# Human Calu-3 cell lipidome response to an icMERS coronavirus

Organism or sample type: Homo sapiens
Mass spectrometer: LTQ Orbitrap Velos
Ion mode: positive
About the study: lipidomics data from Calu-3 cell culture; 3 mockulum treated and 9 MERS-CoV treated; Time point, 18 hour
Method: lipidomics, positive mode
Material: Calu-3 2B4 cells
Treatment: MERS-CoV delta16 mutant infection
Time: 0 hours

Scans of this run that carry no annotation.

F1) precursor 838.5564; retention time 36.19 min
<peak_mz>146.9818 184.0734 436.1885 509.2060 510.2061 521.0374 527.2151 551.2026 567.4005 637.4818 655.4910 691.3942 750.4666 779.4957</peak_mz>
<I>28 74 12 25 29 10 10 12 100 28 88 91 23 10</I>

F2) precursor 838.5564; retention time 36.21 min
<peak_mz>437.2949 463.2959 509.3292 510.3346 637.6255 653.7082 655.6829 669.4346 750.5711 761.7274 779.6669 804.6469 820.7518 821.7833</peak_mz>
<I>23 13 70 30 13 56 15 12 87 25 100 46 92 21</I>

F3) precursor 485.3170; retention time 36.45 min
<peak_mz>373.1929 429.2551 485.3194</peak_mz>
<I>12 100 15</I>

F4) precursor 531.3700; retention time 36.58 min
<peak_mz>277.2348 417.3819 457.4744 471.2276 473.4817 475.4124 485.5710 487.3827 488.3234 495.4113 496.4722 501.4372 512.7267 513.4769</peak_mz>
<I>7 8 15 32 29 31 11 47 26 11 19 9 33 100</I>

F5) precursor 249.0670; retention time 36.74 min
<peak_mz>127.1087 133.0281 135.0780 149.0717 161.2028 163.1738 175.1701 176.1595 189.1924 191.1385 193.1339 207.1927 231.1571 232.1360</peak_mz>
<I>17 13 12 13 42 14 19 51 28 20 23 17 100 22</I>

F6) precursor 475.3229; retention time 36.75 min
<peak_mz>100.1118 128.9536 305.1280 306.1335 307.1365 361.1929 362.1964 363.1992 376.2592 418.2582 419.2620 475.3279</peak_mz>
<I>4 3 3 11 9 7 63 100 5 7 31 6</I>

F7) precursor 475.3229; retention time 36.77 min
<peak_mz>361.2251 362.2150 363.2098 417.3424 418.3204 419.2601</peak_mz>
<I>2 10 11 10 65 100</I>

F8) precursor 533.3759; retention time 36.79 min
<peak_mz>363.4295 417.4154 451.3482 459.3859 473.4106 474.3418 475.5337 476.7107 497.7378 514.6692 515.4793 516.3342 516.9647 524.8168</peak_mz>
<I>4 4 4 9 100 17 10 4 7 8 58 11 4 19</I>

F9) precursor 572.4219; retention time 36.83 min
<peak_mz>100.1119 361.1927 417.2555 473.3178</peak_mz>
<I>100 18 26 12</I>

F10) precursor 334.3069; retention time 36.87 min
<peak_mz>123.1251 204.2443 222.2253 223.2423 256.1258 260.2798 274.1501 275.3021 278.3167 289.3446 293.0756 316.3422 317.1017 334.3115</peak_mz>
<I>31 13 15 29 17 16 35 13 13 21 16 100 14 43</I>

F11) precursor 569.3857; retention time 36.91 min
<peak_mz>429.3127 439.0788 485.3436 495.3999 509.3616 510.4248 511.4280 513.4374 525.1447 533.5063 550.5930 551.5105 552.3026 560.8074</peak_mz>
<I>9 12 9 12 23 11 40 60 33 17 27 100 30 19</I>

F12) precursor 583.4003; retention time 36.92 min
<peak_mz>128.9534 137.1324 160.1490 167.9795 169.0872 222.2062 230.9542 254.8800 282.2766 513.9700 521.2933 522.3002</peak_mz>
<I>11 5 5 23 6 5 6 6 12 6 10 100</I>

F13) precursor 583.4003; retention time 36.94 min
<peak_mz>167.9934 251.1074 499.2858 509.5234 521.4470 522.3981 523.3600 525.5635 527.4313 539.7257 547.1121 564.7077 565.5697 566.4885</peak_mz>
<I>5 5 5 6 21 100 12 11 4 6 6 16 51 10</I>

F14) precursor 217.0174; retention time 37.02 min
<peak_mz>117.0659 147.0170 155.1483 157.1199 158.0152 161.1593 173.0572 173.9108 175.1319 175.9725 188.0928 189.1172 198.1985 199.1163</peak_mz>
<I>7 4 40 100 14 4 47 8 15 16 4 20 4 46</I>

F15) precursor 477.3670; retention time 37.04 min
<peak_mz>123.0107 151.1334 155.0132 365.3434 393.2236 417.3421 419.4120 420.2843 421.2972 431.3975 441.4212 458.5419 459.4151 460.3627</peak_mz>
<I>5 6 8 8 6 10 24 41 94 6 8 10 100 31</I>

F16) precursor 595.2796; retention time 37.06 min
<peak_mz>239.1792 322.0434 338.2314 371.0772 375.3248 510.0667 532.6070 533.5211 535.3806 537.3976 539.3973 576.5875 577.5924 578.3107</peak_mz>
<I>68 43 4 9 4 6 5 5 22 9 5 15 58 100</I>

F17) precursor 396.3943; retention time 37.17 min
<peak_mz>111.0769 123.1070 125.1025 139.1111 185.0962 282.3349 336.3312 337.4127 338.3746 340.3011 350.4264 360.4073 378.4039 379.3766</peak_mz>
<I>5 6 5 5 5 8 15 10 11 11 13 13 100 34</I>

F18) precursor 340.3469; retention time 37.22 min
<peak_mz>164.1497 178.1516 199.2328 214.1936 241.2175 304.3725 305.3448 323.3719</peak_mz>
<I>2 2 2 2 3 10 52 100</I>

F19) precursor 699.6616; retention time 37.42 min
<peak_mz>183.9750 364.4406 386.3784 388.2994 455.3840 519.5001 575.6279 588.5889 614.3203 639.0821 640.5833 643.5467 681.7059 682.6606</peak_mz>
<I>18 20 15 18 15 100 33 19 19 15 21 23 42 27</I>

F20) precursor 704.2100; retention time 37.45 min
<peak_mz>184.0240 357.1120 371.1170 373.2285 429.1126 431.1339 445.2631 447.2643 619.0107 644.3970 668.5529 669.2337 685.7802 686.7007</peak_mz>
<I>30 25 25 38 41 65 31 74 24 26 37 51 26 100</I>

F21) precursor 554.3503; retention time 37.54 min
<peak_mz>105.9468 128.9529 216.0828 217.0182 270.3338 347.7803 451.8815</peak_mz>
<I>4 6 3 100 4 4 4</I>

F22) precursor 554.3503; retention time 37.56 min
<peak_mz>216.9317 360.3082 496.5583 518.5265 535.5252 536.4582 537.4384</peak_mz>
<I>100 26 5 2 3 11 6</I>

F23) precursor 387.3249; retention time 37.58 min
<peak_mz>173.0680 195.1960 201.0780 202.0203 203.0473 219.1844 352.3744 369.2848 370.2780</peak_mz>
<I>8 2 100 3 2 8 4 12 6</I>

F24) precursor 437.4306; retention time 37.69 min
<peak_mz>95.0206 97.1346 109.0407 111.0469 123.0339 125.0606 137.0935 151.1259 165.1073 179.1540 191.1344 193.1621 401.4951 419.4485</peak_mz>
<I>39 32 73 46 69 50 49 100 52 33 35 67 72 85</I>

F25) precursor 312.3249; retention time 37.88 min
<peak_mz>71.0267 81.0832 85.0518 128.9711 212.2203 227.0118 238.1605 252.2360 253.1602 270.1941 277.2729 284.3393 294.2460 295.2288</peak_mz>
<I>18 8 11 11 6 9 13 9 6 6 9 11 100 35</I>

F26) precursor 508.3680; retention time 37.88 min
<peak_mz>237.0795 296.3313 314.3418</peak_mz>
<I>55 2 100</I>

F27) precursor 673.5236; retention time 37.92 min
<peak_mz>184.0331 363.4081 475.4825 476.4571 501.4807 502.5363 560.5154 561.4938 612.6884 613.6104 614.5455 655.6329 656.7355 658.6338</peak_mz>
<I>40 3 21 41 8 9 28 100 4 27 5 12 4 5</I>

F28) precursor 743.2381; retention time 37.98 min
<peak_mz>184.0382 405.3394 431.3318 433.3290 459.3950 602.7004 619.5596 645.7728 683.5339 684.7374 685.6165 699.5179 700.6074 725.7375</peak_mz>
<I>22 51 93 64 86 25 15 15 65 33 18 100 36 44</I>

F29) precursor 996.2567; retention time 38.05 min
<peak_mz>340.0054 594.4142 622.2511 640.2546 977.4597 978.6754 979.2971</peak_mz>
<I>13 3 100 35 3 3 3</I>

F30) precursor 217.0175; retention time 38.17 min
<peak_mz>111.0897 115.0498 146.9290 151.1839 155.0918 157.1132 158.0171 172.1390 173.1059 175.1606 176.0301 189.1020 199.0873 200.1595</peak_mz>
<I>6 6 3 3 31 100 13 3 36 8 9 6 42 2</I>

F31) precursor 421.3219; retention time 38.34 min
<peak_mz>85.0200 127.0037 128.1124 151.0167 275.2233 276.1772 277.1256 294.2371 295.2325 361.3047 376.3445 385.4299 403.3797 404.3950</peak_mz>
<I>21 55 38 9 18 43 59 18 29 11 10 10 100 15</I>

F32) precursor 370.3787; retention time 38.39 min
<peak_mz>95.0851 102.0910 116.9679 128.9536 159.0143 195.0361 268.9493 282.3152 300.3259 310.9974 328.0840 329.0085 352.3576 353.0435</peak_mz>
<I>4 3 12 3 3 100 5 8 21 6 2 8 18 5</I>

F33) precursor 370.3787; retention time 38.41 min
<peak_mz>194.9472 268.8760 282.3305 295.0074 300.3217 310.2663 311.1501 313.2977 314.2582 327.0877 328.3467 329.0001 352.3809 353.2650</peak_mz>
<I>11 4 9 6 31 8 5 3 12 4 5 34 100 24</I>

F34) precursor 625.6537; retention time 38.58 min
<peak_mz>184.0738 312.3263 313.3296 314.3326</peak_mz>
<I>3 52 100 47</I>

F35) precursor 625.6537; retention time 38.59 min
<peak_mz>312.3575 313.3287 314.3064</peak_mz>
<I>50 100 51</I>

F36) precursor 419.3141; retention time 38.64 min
<peak_mz>85.0447 113.0231 127.0294 141.1683 148.9580 167.0137 261.0948 275.0834 279.1401 289.1952 293.1595 307.2842 401.4888</peak_mz>
<I>28 4 82 5 18 4 7 100 2 6 60 3 3</I>

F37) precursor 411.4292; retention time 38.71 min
<peak_mz>99.1293 100.0528 217.0003 239.2488 309.2455 326.2848 327.1301 329.2847 337.2331 351.3086 369.2748 375.4459 393.3596 394.4386</peak_mz>
<I>6 14 67 13 7 6 7 6 9 13 18 9 100 28</I>

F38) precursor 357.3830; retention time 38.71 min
<peak_mz>100.1120 128.9534 180.7776 208.0790 230.0897 296.3320 297.3362 330.4106 338.3719 339.3467 340.3275</peak_mz>
<I>64 49 19 19 19 93 31 20 34 100 64</I>

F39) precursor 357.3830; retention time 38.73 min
<peak_mz>118.0402 135.0065 161.1197 231.2573 269.1564 273.0459 297.3138 299.1460 312.3682 327.3895 329.3589 339.3029 340.3560 348.3562</peak_mz>
<I>6 6 6 8 11 7 16 13 68 13 11 100 63 5</I>

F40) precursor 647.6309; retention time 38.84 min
<peak_mz>128.9538 149.0019 178.1655 184.0733 185.0765 206.9788 221.2015 479.9398 507.7037</peak_mz>
<I>10 4 5 100 17 8 6 5 5</I>

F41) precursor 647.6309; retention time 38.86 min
<peak_mz>184.0511 185.0812 334.3476 335.3424 336.3641 461.7391 511.4878 515.5761 573.4582 587.5662 591.5850 629.6276 630.6843 647.6228</peak_mz>
<I>10 5 54 100 80 4 4 6 4 7 7 28 21 34</I>

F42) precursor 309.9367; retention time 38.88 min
<peak_mz>97.0786 109.0454 125.0154 165.1205 184.1949 198.0667 226.1887 240.2646 250.2593 254.2239 268.2953 291.2826 292.2777 293.2119</peak_mz>
<I>18 39 18 19 32 34 53 47 34 35 18 75 100 52</I>

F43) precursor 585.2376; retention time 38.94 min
<peak_mz>211.1306 339.9569 419.3279 439.4089 445.4677 446.4753 472.5374 473.4105 475.3514 525.2844 529.3248 566.6494 567.6107 568.2778</peak_mz>
<I>35 35 3 3 12 4 14 6 3 4 3 13 35 100</I>

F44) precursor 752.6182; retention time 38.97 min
<peak_mz>171.1379 184.0732 185.0775 227.2007 283.2631</peak_mz>
<I>95 16 3 11 100</I>

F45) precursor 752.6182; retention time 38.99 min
<peak_mz>171.0577 184.0492 227.1634 283.2352 327.3011 392.1407 441.3196 611.4614 653.4075 654.7676 668.0149 693.6845 734.6041 735.5911</peak_mz>
<I>18 5 11 86 2 7 100 3 3 4 4 7 11 9</I>

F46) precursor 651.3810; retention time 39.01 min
<peak_mz>184.0737 483.1926 539.2552 595.3179 651.3802</peak_mz>
<I>3 6 95 100 41</I>

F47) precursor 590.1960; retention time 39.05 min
<peak_mz>104.1068 122.9086 133.0852 165.0888 184.0736 240.0987 269.3076 284.9808 291.2329 366.0811 394.1880 428.9021 571.7217 590.1960</peak_mz>
<I>15 4 8 6 6 7 4 4 10 5 11 5 4 100</I>

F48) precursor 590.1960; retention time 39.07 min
<peak_mz>240.1071 395.3111 473.8143 528.6304 529.5886 530.5291 531.6307 532.5236 544.8140 545.7562 555.5684 571.5750 572.6370 573.4788</peak_mz>
<I>6 9 10 8 17 10 15 14 6 7 7 38 69 100</I>

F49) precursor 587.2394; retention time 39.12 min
<peak_mz>95.0851 193.1961 211.2058 261.9857 342.0001 347.8142 359.2037 461.6707 527.3470</peak_mz>
<I>69 24 100 25 72 24 24 34 71</I>

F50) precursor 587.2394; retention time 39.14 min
<peak_mz>211.0970 212.1329 213.2100 339.9151 341.1594 342.0349 473.4849 474.4630 475.4524 502.3176 527.3839 529.4929 568.6040 569.9568</peak_mz>
<I>22 6 5 4 4 14 3 10 5 4 13 6 13 100</I>

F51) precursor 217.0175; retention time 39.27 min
<peak_mz>83.0122 105.0759 115.0275 135.1102 147.0866 155.0202 157.1191 157.9937 161.0532 173.1599 175.0759 176.0889 199.1225 199.9781</peak_mz>
<I>3 5 9 8 4 57 100 11 6 41 9 6 58 7</I>

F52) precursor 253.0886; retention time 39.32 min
<peak_mz>137.0620 138.1614 155.1426 169.0057 177.0463 178.1678 193.0183 195.0047 196.2343 197.2180 211.0594 217.1971 235.2052 236.2420</peak_mz>
<I>6 6 6 14 8 6 35 62 24 6 65 25 100 8</I>

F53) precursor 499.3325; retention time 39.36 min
<peak_mz>387.2085 443.2706 499.3337</peak_mz>
<I>14 100 14</I>

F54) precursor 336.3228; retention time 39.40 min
<peak_mz>84.0459 96.9900 123.0846 206.1282 234.2711 238.2061 249.2178 252.2306 276.2666 301.3550 306.8503 308.3109 318.2820 319.3568</peak_mz>
<I>70 10 10 12 8 12 9 11 22 28 8 11 96 100</I>

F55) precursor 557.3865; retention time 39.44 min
<peak_mz>431.3465 443.4250 469.4465 472.2110 483.4624 497.4429 499.3401 501.4463 511.7012 513.0658 522.5908 538.6659 539.5832 540.4658</peak_mz>
<I>7 7 9 23 15 19 27 19 8 10 6 39 100 44</I>

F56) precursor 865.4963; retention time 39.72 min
<peak_mz>463.2596 464.3162 481.2723 509.2520 510.2069 527.3469 806.5753 847.5508 848.6909</peak_mz>
<I>52 8 4 100 19 5 3 10 2</I>

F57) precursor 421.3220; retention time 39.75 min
<peak_mz>85.0839 126.9882 128.0402 136.0400 149.0174 151.0521 275.2400 276.1008 277.1531 294.1475 295.2579 361.3987 403.3852 404.3791</peak_mz>
<I>17 42 28 15 18 11 22 44 61 26 26 10 100 15</I>

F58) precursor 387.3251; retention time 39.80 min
<peak_mz>173.0958 201.0848 217.1897 219.0971 243.1776 331.1947 352.3620 369.4011 370.3394</peak_mz>
<I>13 100 2 8 5 7 9 6 10</I>

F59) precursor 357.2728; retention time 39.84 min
<peak_mz>95.0015 95.0855 100.1121 128.9532 170.0226 189.1296 209.0795 282.9307 284.3300 296.3305 316.8538 326.3442 338.3754 357.2742</peak_mz>
<I>1 2 4 2 1 1 2 1 2 5 2 5 2 100</I>

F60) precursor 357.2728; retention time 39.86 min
<peak_mz>115.0055 209.1632 232.1811 235.2511 269.2000 275.1623 283.2735 296.3265 298.2454 301.3497 311.3622 329.2564 339.3352 340.2618</peak_mz>
<I>12 28 39 11 24 19 28 12 18 21 24 18 100 77</I>

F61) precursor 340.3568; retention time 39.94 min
<peak_mz>95.0993 97.0860 193.1369 248.3036 266.3152 270.3071 280.2810 284.2835 284.9600 296.3470 305.2474 322.3218 323.3451 325.1226</peak_mz>
<I>6 6 4 8 23 4 22 100 5 49 14 36 41 5</I>

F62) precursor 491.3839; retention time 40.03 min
<peak_mz>239.1202 270.3158 319.3810 363.3216 392.4601 406.8587 431.3891 433.4461 434.2118 435.3573 447.4279 455.4775 473.4550 474.4190</peak_mz>
<I>5 6 4 7 5 5 17 18 5 7 5 8 100 17</I>

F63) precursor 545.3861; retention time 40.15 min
<peak_mz>272.3386 457.6802 460.1247 471.4483 487.3009 488.3509 489.3466 501.4791 502.6819 509.3530 510.5038 526.8966 527.5783 528.4040</peak_mz>
<I>9 9 9 11 28 10 23 14 9 15 14 12 100 23</I>

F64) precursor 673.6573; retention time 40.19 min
<peak_mz>104.1066 121.1008 126.9293 180.2167 184.0733 284.3155 321.7001 348.3237 524.7311 529.3604 561.2715 588.4479 617.3376</peak_mz>
<I>5 2 3 2 54 3 2 100 3 12 3 3 5</I>

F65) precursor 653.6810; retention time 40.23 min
<peak_mz>326.3432 327.3239 328.3337 635.5076 636.5433</peak_mz>
<I>51 100 52 4 5</I>

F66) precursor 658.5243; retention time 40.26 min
<peak_mz>138.0050 363.3039 475.4067 546.4341 630.5307 641.4957</peak_mz>
<I>5 4 44 100 11 3</I>

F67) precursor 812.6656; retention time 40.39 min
<peak_mz>184.0734 207.9984 326.3419 375.2085 431.2711 487.3335 605.5508 627.5331</peak_mz>
<I>13 9 98 57 100 56 3 3</I>

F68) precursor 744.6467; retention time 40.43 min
<peak_mz>120.9661 184.0734 285.2420 286.2455 311.2575 312.2623 313.2730 314.2771 339.2898 340.2935 405.2012 406.2042 459.2482 460.2524</peak_mz>
<I>44 100 26 21 14 14 17 14 24 25 20 13 14 21</I>

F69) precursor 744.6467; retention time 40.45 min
<peak_mz>184.0092 405.1696 406.2207 431.2257 432.2070 433.2888 434.3039 459.2572 460.2968 504.3935 685.5079 686.4845 726.6049 727.6684</peak_mz>
<I>31 76 50 74 58 51 46 72 100 12 39 14 34 17</I>

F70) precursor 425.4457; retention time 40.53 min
<peak_mz>100.0095 137.0432 165.2028 177.0991 267.3226 270.3125 326.4034 365.3715 366.3851 369.4416 383.3785 389.4131 407.3627 408.4518</peak_mz>
<I>23 3 2 3 3 9 100 10 3 4 5 6 38 14</I>

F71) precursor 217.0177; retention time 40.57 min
<peak_mz>111.0385 115.0449 155.0144 156.1518 157.0152 158.1048 161.1425 173.0426 173.9565 175.0430 176.0535 198.1546 199.1079 200.1927</peak_mz>
<I>9 7 32 11 100 10 5 48 6 10 9 4 44 5</I>

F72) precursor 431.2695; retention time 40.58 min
<peak_mz>98.9840 149.0235 208.9534 311.2950 319.1458 375.2085 431.2697</peak_mz>
<I>11 4 4 5 13 100 16</I>

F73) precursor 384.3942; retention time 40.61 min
<peak_mz>103.0751 137.0308 154.8757 184.9180 252.1760 269.9006 296.2991 307.1721 310.3103 323.3314 346.8000 366.3731</peak_mz>
<I>13 4 3 4 3 4 4 4 37 30 4 100</I>

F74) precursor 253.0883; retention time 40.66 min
<peak_mz>59.0741 109.0974 137.1516 138.1277 151.1131 168.9356 179.0779 193.0817 194.9986 196.1469 207.1982 210.9517 235.1310 236.2436</peak_mz>
<I>37 6 6 13 7 10 7 39 75 25 8 73 100 11</I>

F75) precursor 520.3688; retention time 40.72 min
<peak_mz>195.1156 238.1942 264.3169 281.1875 435.3189 436.4753 444.3542 460.3250 462.3564 464.3222 477.2410 484.5076 502.5149 503.3969</peak_mz>
<I>9 4 19 3 7 5 5 12 6 4 6 4 82 100</I>

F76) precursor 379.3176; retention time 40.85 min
<peak_mz>97.0993 123.0373 151.1074 197.0555 239.2162 249.2537 253.2586 267.3159 295.3163 305.3280 319.2867 343.3336 361.3741 362.3593</peak_mz>
<I>10 14 8 8 10 8 10 9 11 9 13 25 100 11</I>

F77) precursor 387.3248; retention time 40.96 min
<peak_mz>149.0937 173.0373 201.0760 202.1432 203.1308 217.0999 219.1053 243.1383 327.0913 331.2567 369.3833</peak_mz>
<I>3 10 100 2 2 7 12 9 2 2 16</I>

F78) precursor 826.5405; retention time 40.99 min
<peak_mz>183.9824 221.9979 250.1718 627.5442 641.7153 725.6382 739.5416 741.4581 754.7446 767.6125 783.3999 790.6435 792.6213 808.6110</peak_mz>
<I>18 4 4 39 13 5 7 6 6 11 4 6 100 91</I>

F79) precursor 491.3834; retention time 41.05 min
<peak_mz>221.2025 291.1689 403.3000 407.4099 431.5222 433.5140 434.3380 435.3395 449.4846 455.5320 461.4119 473.4575 474.4312 483.1566</peak_mz>
<I>6 5 7 4 22 23 4 15 7 6 6 100 15 4</I>

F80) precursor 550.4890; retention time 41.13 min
<peak_mz>135.0801 237.2706 238.2530 239.2403 240.2926 394.4545 476.5805 490.4237 507.4890 530.5794 532.4993 533.5994 541.6539</peak_mz>
<I>2 11 7 8 3 4 2 2 10 2 100 9 2</I>

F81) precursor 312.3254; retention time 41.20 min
<peak_mz>110.1174 123.0978 183.0992 212.0790 220.2668 227.1265 238.2563 241.2883 252.2156 254.2167 276.3409 284.3400 294.2295 295.1656</peak_mz>
<I>8 12 8 16 10 12 14 12 17 9 29 14 100 64</I>

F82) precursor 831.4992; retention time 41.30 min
<peak_mz>265.0198 282.9744 549.5450 571.5289 575.3788 589.5963 813.6662 814.6194</peak_mz>
<I>5 100 32 30 3 6 5 2</I>

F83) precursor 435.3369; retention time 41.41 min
<peak_mz>85.0661 128.0724 141.1208 142.0695 276.1853 277.1473 290.1216 291.2338 294.1876 295.1421 309.1568 377.3573 399.4436 417.3875</peak_mz>
<I>16 11 16 20 21 21 12 20 14 22 18 34 16 100</I>

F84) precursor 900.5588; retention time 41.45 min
<peak_mz>441.3081 456.6771 483.5551 573.4808 627.5104 683.6924 815.7207 818.5787 827.6104 840.5140 841.8087 842.7259 864.6041 883.2622</peak_mz>
<I>34 27 35 32 36 39 87 45 65 28 50 100 62 55</I>

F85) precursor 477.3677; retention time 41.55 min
<peak_mz>109.0482 283.1880 337.2766 368.3286 393.2999 417.4195 418.3300 421.4584 431.5033 435.4955 441.6929 458.5571 459.4878 460.4357</peak_mz>
<I>4 4 3 4 4 9 8 11 8 4 9 7 100 47</I>

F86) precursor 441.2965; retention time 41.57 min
<peak_mz>269.2408 283.2354 315.1617 329.2144 353.1533 367.3401 381.4173 383.2439 385.1702 405.2862 422.4499 423.3630 424.3766 441.3012</peak_mz>
<I>1 2 16 2 2 3 4 2 2 1 4 20 10 100</I>

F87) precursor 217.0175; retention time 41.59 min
<peak_mz>112.1135 114.1393 115.0305 130.0571 155.0592 157.0569 158.0574 173.0185 174.1004 175.0663 175.9469 181.1261 189.2047 199.0468</peak_mz>
<I>3 7 4 6 36 100 12 23 4 7 9 4 5 48</I>

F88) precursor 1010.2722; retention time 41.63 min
<peak_mz>340.0324 608.3377 636.2724 636.8730 654.2808 992.8022 993.4393</peak_mz>
<I>11 4 100 2 41 4 3</I>

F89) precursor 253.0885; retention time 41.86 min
<peak_mz>59.0450 125.1320 138.0287 151.0157 169.0183 192.9899 195.0045 196.2261 197.2018 207.1711 210.9710 217.2085 235.1670 236.2401</peak_mz>
<I>22 5 7 9 5 42 66 21 8 11 52 9 100 14</I>

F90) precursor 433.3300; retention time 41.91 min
<peak_mz>85.0651 99.0460 127.0325 141.0568 148.9813 167.0063 275.0895 288.0342 289.1428 293.1725 307.2011 321.0336 415.4684</peak_mz>
<I>52 23 79 90 15 4 85 3 100 37 38 2 6</I>

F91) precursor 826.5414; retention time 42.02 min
<peak_mz>184.0574 627.5978 641.6403 726.6684 728.7144 739.6660 767.7208 768.6500 780.6941 783.7821 790.7032 792.7839 808.6340 809.5662</peak_mz>
<I>17 29 9 3 3 4 3 3 4 3 5 27 100 4</I>
